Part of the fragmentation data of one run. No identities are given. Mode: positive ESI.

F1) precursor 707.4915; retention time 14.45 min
	607.387, 100
	495.335, 80
	607.899, 43
	551.479, 38
	663.456, 31
	574.003, 28
	663.946, 25
	635.427, 19
	432.315, 18
	608.513, 17
	373.035, 16
	436.968, 15
	131.139, 14
	374.266, 13
	551.047, 13
	524.730, 12
	225.188, 9

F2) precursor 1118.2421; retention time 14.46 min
	299.028, 100
	284.999, 87
	833.126, 72
	907.070, 70
	356.109, 68
	461.004, 67
	221.196, 64
	354.943, 61
	818.893, 60
	431.018, 58
	359.052, 54
	534.969, 50
	595.085, 50
	222.959, 49
	371.122, 48
	300.005, 47
	995.101, 46
	476.047, 42
	222.165, 41
	595.801, 41
	745.078, 41
	357.074, 40

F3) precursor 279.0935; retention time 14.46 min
	251.111, 100
	148.941, 97
	223.077, 89
	219.063, 70
	195.127, 59
	167.000, 31
	200.987, 30
	232.998, 28
	56.996, 12
	131.153, 11
	178.941, 7
	155.005, 6
	90.953, 5

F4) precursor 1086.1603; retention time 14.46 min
	789.912, 100
	966.110, 83
	878.033, 78
	803.923, 47
	149.088, 46
	221.088, 45
	788.946, 40
	669.998, 38
	744.005, 32
	534.971, 31
	535.987, 26
	669.034, 25
	460.954, 25
	400.990, 23
	892.106, 20
	876.986, 20
	595.928, 19
	802.992, 19
	1054.164, 19
	461.925, 18
	715.875, 18
	743.024, 18

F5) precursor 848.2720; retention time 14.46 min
	221.089, 100
	475.031, 57
	149.027, 48
	563.077, 39
	239.073, 35
	225.022, 30
	725.249, 26
	460.961, 25
	355.055, 23
	299.029, 22
	637.086, 19
	358.882, 16
	549.100, 14
	295.114, 14
	167.016, 13
	418.940, 13
	429.150, 12
	503.248, 12
	489.097, 11
	284.911, 11
	281.251, 8
	401.066, 8

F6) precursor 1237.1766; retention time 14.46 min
	1027.077, 100
	850.919, 80
	1115.133, 70
	643.537, 46
	939.070, 43
	534.987, 35
	536.974, 34
	1026.144, 33
	148.961, 24
	952.925, 24
	849.951, 20
	461.876, 20
	617.583, 20
	221.081, 19
	1013.062, 19
	924.742, 19
	460.831, 19
	893.128, 17
	953.282, 17
	865.044, 17
	864.035, 17
	535.913, 16

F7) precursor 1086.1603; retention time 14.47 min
	966.031, 100
	877.961, 68
	239.095, 30
	803.942, 27
	892.013, 26
	743.975, 25
	1054.102, 22
	876.960, 17
	669.956, 17
	221.084, 15
	789.890, 13
	742.975, 13
	965.031, 11
	167.055, 10
	299.062, 10
	668.956, 10
	802.941, 9
	534.971, 8
	609.990, 8
	535.971, 7
	355.070, 7
	758.027, 7

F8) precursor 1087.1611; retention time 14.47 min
	790.911, 100
	878.961, 99
	967.095, 97
	149.097, 50
	745.027, 42
	221.106, 42
	804.977, 39
	670.995, 38
	789.961, 35
	1055.156, 29
	893.042, 26
	536.996, 26
	535.043, 22
	460.973, 21
	788.920, 20
	668.929, 20
	462.976, 19
	418.863, 18
	669.945, 18
	239.170, 18
	716.902, 18
	966.173, 16

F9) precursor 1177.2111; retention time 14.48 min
	790.914, 100
	967.075, 77
	864.899, 61
	789.863, 54
	149.021, 54
	878.907, 52
	536.895, 47
	788.898, 38
	221.037, 37
	892.931, 37
	670.928, 35
	953.036, 35
	744.020, 33
	535.013, 32
	594.950, 32
	668.942, 30
	222.199, 29
	280.992, 28
	744.893, 26
	877.746, 26
	460.929, 26
	1055.261, 25

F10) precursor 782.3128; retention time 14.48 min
	355.030, 100
	371.106, 57
	281.029, 21
	359.026, 21
	184.042, 17
	445.038, 17
	429.042, 16
	429.407, 15
	149.069, 13
	299.187, 11
	297.045, 10
	223.279, 10
	284.815, 9
	298.847, 9
	340.945, 7
	222.921, 6
	268.945, 6
	415.016, 5
	225.097, 5
	359.443, 4
	342.885, 4
	681.895, 4

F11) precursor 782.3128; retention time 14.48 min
	371.111, 100
	355.066, 86
	445.099, 84
	429.048, 47
	341.061, 33
	281.116, 22
	266.961, 18
	518.959, 16
	324.976, 11
	250.981, 10
	503.195, 6
	297.204, 5
	445.723, 5
	265.019, 5
	432.430, 4
	285.137, 4
	359.006, 4

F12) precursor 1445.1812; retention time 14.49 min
	1235.004, 100
	1058.960, 87
	1146.946, 56
	984.845, 47
	148.996, 41
	1057.883, 39
	1073.002, 38
	1161.092, 34
	1234.122, 31
	1322.971, 28
	221.001, 26
	669.009, 25
	1013.000, 25
	1323.401, 24
	1249.087, 23
	923.941, 20
	535.992, 18
	1145.956, 18
	938.979, 17
	594.902, 17
	225.108, 16
	596.998, 16

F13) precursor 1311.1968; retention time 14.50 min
	924.927, 100
	1101.025, 99
	149.018, 59
	1012.874, 58
	922.951, 57
	1189.075, 56
	220.986, 55
	1026.981, 46
	534.963, 40
	878.997, 40
	536.952, 39
	670.978, 38
	225.200, 37
	1115.173, 33
	239.144, 31
	594.912, 31
	669.098, 26
	535.987, 25
	788.872, 24
	669.949, 24
	400.960, 23
	924.035, 23

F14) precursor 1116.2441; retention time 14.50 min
	832.022, 100
	743.950, 98
	221.076, 72
	743.069, 70
	281.010, 62
	906.118, 52
	429.065, 48
	355.020, 47
	148.991, 46
	595.892, 44
	359.010, 44
	655.905, 42
	818.047, 41
	550.056, 41
	371.043, 38
	222.127, 36
	668.928, 35
	907.273, 33
	594.871, 32
	225.117, 31
	683.995, 30
	670.021, 29

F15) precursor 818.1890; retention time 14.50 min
	355.116, 100
	563.047, 48
	220.992, 44
	429.181, 40
	475.043, 36
	358.932, 35
	149.056, 34
	299.040, 30
	341.102, 25
	225.147, 22
	400.929, 21
	489.175, 18
	285.127, 18
	414.909, 15
	418.873, 14
	281.013, 13
	295.204, 10
	238.984, 10
	697.168, 9
	696.638, 8
	535.171, 8
	475.406, 7

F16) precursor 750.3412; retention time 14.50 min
	355.087, 100
	371.122, 75
	429.167, 31
	445.228, 26
	358.992, 26
	223.006, 20
	298.933, 14
	299.256, 13
	284.994, 9
	281.143, 9
	410.956, 8
	341.183, 7
	88.993, 6
	344.923, 6
	503.453, 5
	358.219, 5
	354.692, 5
	216.900, 4
	518.912, 4
	358.669, 4
	372.983, 4
	224.933, 4

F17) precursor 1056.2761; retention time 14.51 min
	355.067, 100
	221.049, 46
	356.031, 38
	429.067, 31
	285.079, 26
	299.041, 25
	610.010, 22
	223.009, 22
	474.943, 21
	786.156, 20
	149.099, 20
	359.067, 19
	281.066, 19
	225.127, 18
	608.896, 17
	372.171, 17
	536.024, 15
	371.063, 14
	359.767, 13
	772.248, 13
	549.979, 12
	340.913, 11

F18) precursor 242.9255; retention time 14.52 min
	107.010, 100
	226.245, 45
	177.832, 43
	183.046, 32
	159.881, 20
	121.116, 18
	141.852, 13
	175.031, 12
	200.794, 10
	137.061, 10
	158.937, 10
	224.904, 9
	90.960, 9
	164.873, 9
	185.114, 7
	155.886, 7
	207.194, 6
	220.136, 6
	149.192, 6
	57.081, 6
	82.991, 5
	172.059, 5

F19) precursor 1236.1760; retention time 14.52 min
	849.966, 100
	1026.113, 92
	1114.099, 90
	923.902, 84
	534.970, 73
	937.955, 72
	1100.030, 57
	952.066, 56
	1012.000, 55
	221.012, 54
	148.992, 52
	803.945, 52
	535.921, 45
	595.006, 44
	863.955, 44
	460.898, 42
	669.177, 36
	461.979, 32
	936.921, 31
	922.995, 29
	715.898, 27
	401.139, 27

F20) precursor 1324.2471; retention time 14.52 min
	355.033, 100
	356.082, 72
	284.789, 39
	298.957, 34
	371.003, 28
	803.943, 28
	285.093, 26
	300.234, 23
	905.969, 21
	668.970, 21
	225.013, 21
	280.935, 19
	223.077, 19
	892.242, 18
	980.036, 16
	905.133, 16
	994.103, 13
	792.854, 13
	535.894, 13
	461.039, 13
	286.071, 12
	654.943, 12

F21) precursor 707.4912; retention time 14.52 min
	707.492, 100
	663.623, 15
	607.405, 13
	495.447, 10
	552.158, 10
	551.396, 9
	664.414, 8
	469.120, 8
	552.470, 7
	689.425, 6
	322.389, 6
	319.195, 5
	608.412, 5
	177.015, 4
	273.027, 4
	245.041, 4
	339.138, 3
	705.948, 3
	496.535, 3
	388.375, 2
	551.799, 2
	663.279, 2

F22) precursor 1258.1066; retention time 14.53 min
	603.645, 100
	339.271, 47
	793.962, 31
	362.899, 18
	338.727, 10
	1191.027, 10
	455.412, 10
	627.352, 9
	719.812, 9
	1068.678, 9
	553.645, 6
	363.952, 5
	506.197, 5

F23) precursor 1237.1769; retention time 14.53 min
	924.909, 100
	1027.043, 86
	148.982, 83
	850.920, 68
	1012.921, 62
	1115.142, 56
	938.972, 54
	221.141, 43
	460.911, 40
	804.951, 38
	461.938, 38
	534.930, 37
	1100.997, 36
	865.041, 35
	848.932, 34
	595.869, 32
	849.975, 31
	536.980, 31
	670.961, 28
	922.861, 27
	730.081, 25
	953.132, 24

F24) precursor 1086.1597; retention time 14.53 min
	878.064, 100
	966.100, 81
	789.939, 57
	148.981, 53
	669.951, 50
	221.061, 39
	803.971, 32
	534.830, 32
	418.814, 32
	788.843, 31
	460.867, 31
	877.692, 28
	743.983, 28
	1054.132, 28
	609.987, 27
	668.978, 26
	225.017, 25
	298.979, 24
	655.832, 22
	402.102, 21
	877.106, 18
	344.966, 18

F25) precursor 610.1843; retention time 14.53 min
	355.114, 100
	221.086, 28
	284.935, 18
	238.955, 14
	299.092, 14
	414.890, 7
	132.941, 5
	489.177, 5
	488.781, 4
	281.201, 4

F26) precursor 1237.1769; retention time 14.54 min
	1115.064, 100
	1026.993, 91
	1101.012, 68
	1012.940, 54
	938.922, 51
	239.094, 47
	924.870, 26
	1025.994, 26
	952.973, 23
	878.955, 19
	804.935, 18
	1041.048, 15
	167.055, 14
	864.902, 14
	534.969, 12
	937.922, 12
	818.989, 11
	299.062, 11
	1203.141, 10
	1011.943, 10
	1045.006, 10
	850.851, 10

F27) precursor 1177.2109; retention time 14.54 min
	967.083, 100
	879.013, 70
	790.910, 62
	1055.075, 60
	148.990, 58
	953.036, 35
	221.072, 35
	534.961, 34
	670.921, 28
	804.935, 27
	893.069, 24
	790.006, 24
	239.035, 23
	877.989, 23
	594.881, 23
	462.880, 22
	744.125, 21
	299.009, 21
	669.982, 21
	803.930, 21
	536.938, 21
	225.098, 20

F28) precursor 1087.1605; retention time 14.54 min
	967.149, 100
	879.012, 82
	804.957, 57
	669.041, 51
	656.803, 48
	149.010, 46
	536.920, 43
	401.085, 40
	790.928, 39
	670.974, 38
	877.955, 37
	745.008, 37
	344.899, 35
	462.902, 35
	1054.774, 34
	221.216, 33
	742.008, 29
	535.908, 27
	892.991, 26
	326.790, 24
	655.650, 24
	609.111, 24

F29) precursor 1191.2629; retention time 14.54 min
	281.116, 100
	299.071, 81
	221.039, 81
	670.952, 75
	759.096, 70
	833.051, 67
	596.924, 66
	669.937, 65
	847.235, 61
	149.017, 56
	281.875, 55
	608.980, 54
	683.975, 53
	225.005, 51
	611.199, 51
	669.065, 51
	296.990, 49
	535.942, 47
	684.908, 46
	595.035, 44
	534.914, 43
	223.004, 43

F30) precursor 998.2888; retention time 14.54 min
	220.995, 100
	698.019, 86
	610.015, 56
	786.093, 55
	786.612, 45
	608.964, 44
	149.041, 42
	299.028, 32
	225.017, 29
	475.827, 28
	239.884, 27
	489.033, 27
	535.891, 27
	534.957, 21
	624.105, 21
	150.151, 20
	857.998, 20
	226.196, 19
	698.409, 19
	357.895, 17
	804.208, 16
	299.912, 15

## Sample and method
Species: Komagataella phaffii
Mass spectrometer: Orbitrap ID-X
Preparation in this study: Reverse phase Acquity HSS T3 column (2.1x150 mm, 1.8 um), ACN/water and IPA/ACN with ammonium formate and formic acid, 23 min gradient; Orbitrap ID-X, positive mode, MSn with ion trap MS3.
Study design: Lipidomics of the yeast Komagataella phaffii by reverse-phase LC-MS/MS and MSn on an Orbitrap ID-X. The data set serves lipid annotation using MS3 fragmentation; no experimental groups are compared.
Method: reverse phase, positive mode, MSn (MS3) on Orbitrap ID-X
Material: yeast cells
Study: Komagataella phaffii lipids RP IDX
Tags: yeast, RP, lipids
Repository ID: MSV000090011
